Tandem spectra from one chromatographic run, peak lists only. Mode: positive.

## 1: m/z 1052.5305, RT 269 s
(217.1296 12), (227.0993 25), (245.1247 14), (326.1657 36), (471.2177 15), (491.2425 100), (492.2455 26), (562.2928 16), (570.2826 19), (735.3591 82), (736.3627 32), (806.3948 20), (887.4517 13), (1052.5283 51)

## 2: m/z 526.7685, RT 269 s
(70.0655 14), (120.0789 100), (141.0994 9), (166.0832 28), (169.0952 18), (199.1034 21), (217.1317 37), (219.1457 31), (227.0983 40), (245.1236 25), (247.1400 18), (316.1625 12), (318.1750 13), (326.1649 10)

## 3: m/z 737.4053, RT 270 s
(110.0695 12), (183.1466 65), (189.0845 12), (211.1410 59), (217.0787 41), (245.1824 20), (316.1464 13), (342.2336 100), (343.2366 21), (461.7291 12), (566.7933 11), (615.3212 18), (615.8214 16), (672.3084 12)

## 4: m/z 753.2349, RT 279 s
(130.0473 17), (192.1011 13), (207.1230 18), (222.0651 29), (253.0305 100), (254.0353 20), (255.0308 15), (296.0709 41), (355.0693 14), (382.0720 21), (399.0992 72), (400.0995 28), (453.1091 32), (528.1373 37)

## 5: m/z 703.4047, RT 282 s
(86.0952 44), (136.0734 66), (199.1779 61), (227.1717 52), (231.1680 41), (258.1058 21), (292.1240 58), (369.1901 37), (370.1936 35), (375.2050 31), (387.2000 100), (388.2027 65), (421.1666 34), (647.3303 29)

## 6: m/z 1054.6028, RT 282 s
(136.0735 31), (199.1769 22), (211.1405 17), (227.1716 39), (258.1043 20), (292.1248 45), (390.2330 23), (421.1653 42), (441.2997 38), (518.2905 31), (534.2471 22), (647.3306 79), (648.3331 26), (1054.6039 100)

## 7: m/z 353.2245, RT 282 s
(185.0953 3), (243.0859 5), (247.0818 8), (259.1191 5), (269.0992 10), (270.1062 3), (287.1109 12), (333.1704 4), (351.1788 12), (353.2253 100)

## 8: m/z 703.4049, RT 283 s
(86.0958 58), (136.0734 100), (181.0929 33), (199.1761 65), (227.1720 75), (231.1661 57), (292.1255 60), (369.1878 82), (370.1913 69), (375.2035 31), (387.2009 78), (388.2037 63), (421.1662 37), (647.3315 43)

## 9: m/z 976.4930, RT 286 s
(136.0736 63), (217.1301 62), (227.0985 23), (235.1409 100), (245.1260 47), (263.1335 56), (340.1554 55), (360.1843 38), (453.2369 33), (475.2174 30), (700.3474 29), (710.0232 36), (756.8875 25), (757.3862 24)

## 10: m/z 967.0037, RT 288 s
(197.1255 39), (199.1047 37), (217.1294 34), (227.0981 83), (235.1417 35), (245.1237 39), (263.1334 34), (326.1646 48), (342.1749 29), (455.2607 42), (475.2135 100), (583.3162 93), (584.3165 31), (638.3430 41)

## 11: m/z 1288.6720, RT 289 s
(227.0990 43), (249.1230 9), (326.1661 34), (455.2577 13), (475.2152 100), (476.2175 23), (583.3162 60), (584.3174 21), (638.3403 10), (887.9545 11), (888.4570 11), (1032.5919 13), (1057.5264 23), (1058.5273 14)

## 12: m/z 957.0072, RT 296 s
(199.1055 25), (217.1289 24), (226.1162 26), (227.0976 72), (326.1666 45), (340.1556 64), (342.1757 28), (453.2369 37), (472.2871 27), (475.2163 100), (583.3142 88), (584.3239 35), (638.3427 34), (867.9507 24)

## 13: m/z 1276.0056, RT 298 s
(227.1001 39), (326.1646 36), (340.1548 12), (455.2599 16), (457.2600 15), (475.2150 100), (476.2179 23), (583.3142 72), (584.3152 21), (638.3375 26), (1032.5929 25), (1033.5929 12), (1057.5220 36), (1058.5292 15)

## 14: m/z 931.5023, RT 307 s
(136.0729 67), (143.1157 100), (169.1306 56), (231.1665 99), (233.1257 51), (421.1665 43), (613.7914 43), (649.3143 94), (649.8139 43), (722.8465 50), (723.3464 54), (779.3885 49), (835.9260 50), (836.4250 46)

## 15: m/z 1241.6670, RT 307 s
(441.2986 92), (649.3113 75), (730.9410 81), (731.4464 53), (734.3620 60), (807.8970 57), (864.4379 84), (864.9393 70), (920.9802 57), (921.4868 59), (1131.0551 72), (1131.5581 81), (1151.6788 100), (1152.6803 50)

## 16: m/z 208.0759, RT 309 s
(137.0281 4), (152.0145 4), (165.0217 79), (165.9930 4), (166.0236 6), (167.0188 3), (176.0506 2), (178.0293 44), (179.0322 4), (180.0247 2), (192.0437 15), (193.0519 18), (197.0108 2), (208.0757 100)

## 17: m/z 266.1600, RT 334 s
(112.0260 3), (130.9998 2), (136.0191 3), (139.0193 5), (151.0546 2), (163.0434 4), (166.0289 20), (167.0189 3), (178.0654 10), (206.0599 15), (234.0553 21), (252.0657 100), (253.0677 7), (254.0600 7)

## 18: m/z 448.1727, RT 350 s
(140.9986 13), (155.0137 24), (163.0728 64), (164.0792 34), (180.0988 9), (181.1071 9), (197.0602 94), (198.0626 13), (204.0996 9), (206.1144 100), (207.1172 16), (211.0756 21), (392.1101 18), (448.1716 14)

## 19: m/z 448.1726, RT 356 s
(135.0775 13), (140.9994 10), (150.0523 8), (163.0730 75), (164.0799 51), (165.0881 20), (177.0884 16), (180.0991 12), (197.0602 100), (198.0627 9), (206.1146 84), (207.1171 13), (392.1119 12), (448.1735 16)

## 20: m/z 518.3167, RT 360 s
(86.0963 3), (104.1059 18), (124.9987 5), (184.0706 100), (185.0742 6), (357.2726 3), (413.2302 3), (431.2441 4), (432.2432 2), (449.2542 8), (450.2508 2), (467.2600 7), (500.3046 4), (518.3163 21)

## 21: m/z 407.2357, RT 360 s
(105.0652 6), (133.0992 9), (135.1150 11), (147.1152 11), (175.1477 6), (195.1328 8), (215.1763 14), (221.1529 6), (243.2067 11), (321.2534 7), (357.2737 66), (358.2718 12), (405.2176 9), (407.2345 100)

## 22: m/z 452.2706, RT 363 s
(155.0083 8), (280.2595 19), (281.2596 5), (311.2552 100), (312.2554 16), (313.2623 5)

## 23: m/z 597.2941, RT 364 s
(95.0846 3), (98.9835 6), (109.0273 3), (109.0991 4), (133.0994 3), (155.0088 12), (173.0177 5), (175.1467 3), (261.0345 5), (263.2325 6), (335.0667 5), (337.2692 100), (338.2728 30), (339.2757 4)

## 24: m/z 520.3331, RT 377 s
(86.0957 4), (104.1059 19), (124.9981 6), (184.0709 100), (185.0733 6), (258.1065 3), (337.2696 3), (502.3224 5), (520.3329 22)

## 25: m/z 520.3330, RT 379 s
(86.0959 5), (104.1059 22), (105.1099 2), (124.9983 7), (184.0710 100), (185.0737 8), (258.1068 3), (337.2715 3), (502.3232 4), (520.3335 17)

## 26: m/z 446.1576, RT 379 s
(132.0087 22), (135.0789 18), (163.0715 28), (192.1002 20), (204.0989 81), (205.1060 22), (206.1138 100), (209.0597 24), (250.1038 36), (267.0681 29), (356.1812 26), (390.0962 35), (400.1628 38), (446.1566 54)

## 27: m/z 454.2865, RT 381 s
(259.1150 5), (275.1474 9), (313.2699 100), (314.2713 19), (337.1998 5), (355.2158 6), (369.1895 6), (452.3280 19)

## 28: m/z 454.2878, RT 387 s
(98.9830 3), (155.0098 3), (239.2361 2), (275.1541 2), (282.2755 19), (283.2785 3), (313.2698 100), (314.2743 20), (315.2752 3), (393.2369 2)

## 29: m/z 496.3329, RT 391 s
(86.0956 2), (104.1061 17), (124.9995 9), (184.0704 100), (185.0738 6), (313.2680 3), (478.3181 4), (496.3305 13)

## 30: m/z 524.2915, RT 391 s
(88.0393 5), (95.0840 3), (98.9821 6), (121.0989 3), (155.0080 11), (173.0193 9), (247.2366 3), (265.2495 8), (306.2762 2), (339.2844 100), (340.2889 27), (352.2819 14), (353.2853 3), (419.2499 3)

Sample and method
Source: Mus musculus
MS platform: impact
Run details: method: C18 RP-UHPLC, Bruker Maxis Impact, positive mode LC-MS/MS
